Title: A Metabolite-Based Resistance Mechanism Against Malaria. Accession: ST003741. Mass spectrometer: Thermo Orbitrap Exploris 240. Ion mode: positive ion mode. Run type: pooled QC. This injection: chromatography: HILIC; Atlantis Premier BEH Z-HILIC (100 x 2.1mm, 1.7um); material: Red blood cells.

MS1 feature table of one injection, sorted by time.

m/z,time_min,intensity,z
882.6911,14.68,7.1e4,-
798.2113,14.70,2.0e5,-
757.7013,14.70,1.3e5,-
723.1919,14.70,1.1e5,-
793.8918,14.70,7.9e4,-
835.8284,14.70,6.8e4,-
843.3875,14.72,2.9e5,-
723.2870,14.72,1.9e5,-
805.5817,14.72,1.4e5,-
885.4115,14.72,1.4e5,-
892.3508,14.72,1.4e5,-
845.9402,14.72,1.3e5,-
844.9987,14.72,1.2e5,-
847.9411,14.72,1.1e5,-
756.7498,14.72,9.1e4,-
890.2334,14.72,8.8e4,-
839.5544,14.72,8.2e4,-
756.3994,14.73,1.6e5,-
896.6437,14.73,1.5e5,-
844.0539,14.73,1.3e5,-
794.2608,14.73,1.2e5,-
858.3362,14.73,1.2e5,-
799.8399,14.73,1.2e5,-
799.8910,14.73,9.6e4,-
843.0561,14.73,7.4e4,-
888.9978,14.75,1.5e5,-
723.4299,14.75,1.3e5,-
888.4098,14.75,7.2e4,-
794.8415,14.76,2.4e5,-
798.0001,14.76,2.0e5,-
850.5585,14.76,1.1e5,-
840.0541,14.76,1.1e5,-
882.4630,14.76,9.4e4,-
757.5517,14.78,4.4e5,-
794.5242,14.78,1.4e5,-
885.7416,14.78,1.2e5,-
837.3862,14.78,1.2e5,-
805.7402,14.78,9.1e4,-
758.4004,14.78,8.2e4,-
858.3924,14.78,8.1e4,-
794.2072,14.78,7.7e4,-
837.6632,14.78,7.2e4,-
894.4673,14.78,7.0e4,-
427.0943,14.79,5.0e5,1
431.1014,14.79,3.9e5,-
894.2891,14.79,1.8e5,-
796.6842,14.79,1.7e5,-
893.5857,14.79,1.2e5,-
893.6444,14.79,1.2e5,-
885.5211,14.79,1.2e5,-
449.0762,14.79,9.2e4,-
889.4659,14.79,9.2e4,-
882.3539,14.79,8.5e4,-
898.2300,14.79,7.2e4,-
798.3163,14.81,2.8e5,-
850.1689,14.81,1.5e5,-
798.9460,14.81,1.4e5,-
894.2297,14.81,1.3e5,-
846.9404,14.81,1.3e5,-
759.0997,14.81,1.0e5,-
755.5981,14.81,9.0e4,-
892.7608,14.82,1.7e5,-
802.3640,14.82,1.5e5,-
887.2896,14.82,1.5e5,-
837.1640,14.82,1.5e5,-
887.1148,14.82,1.4e5,-
840.8900,14.82,1.3e5,-
839.2761,14.82,1.2e5,-
802.2087,14.82,1.2e5,-
846.6640,14.82,1.1e5,-
894.4079,14.82,1.1e5,-
800.4208,14.82,8.7e4,-
892.9375,14.84,1.8e5,-
839.4971,14.84,1.7e5,-
723.3351,14.84,1.6e5,-
794.3132,14.84,1.3e5,-
839.8319,14.84,1.1e5,-
795.5233,14.84,1.1e5,-
895.2880,14.84,9.5e4,-
886.9384,14.84,7.9e4,-
802.1542,14.84,7.3e4,-
779.6085,14.85,2.3e5,-
794.9459,14.85,1.9e5,-
795.0501,14.85,1.4e5,-
896.3466,14.85,1.3e5,-
882.4648,14.85,1.3e5,-
794.4722,14.85,1.2e5,-
756.4486,14.85,1.1e5,-
793.2600,14.85,1.1e5,-
887.5842,14.85,1.1e5,-
896.2901,14.85,1.1e5,-
843.1096,14.85,7.5e4,-
757.6518,14.87,3.8e5,-
838.1633,14.87,2.4e5,-
838.5536,14.87,1.4e5,-
885.8539,14.87,1.3e5,-
839.4429,14.87,1.2e5,-
779.3349,14.87,1.1e5,-
849.1642,14.87,9.0e4,-
836.3872,14.87,7.9e4,-
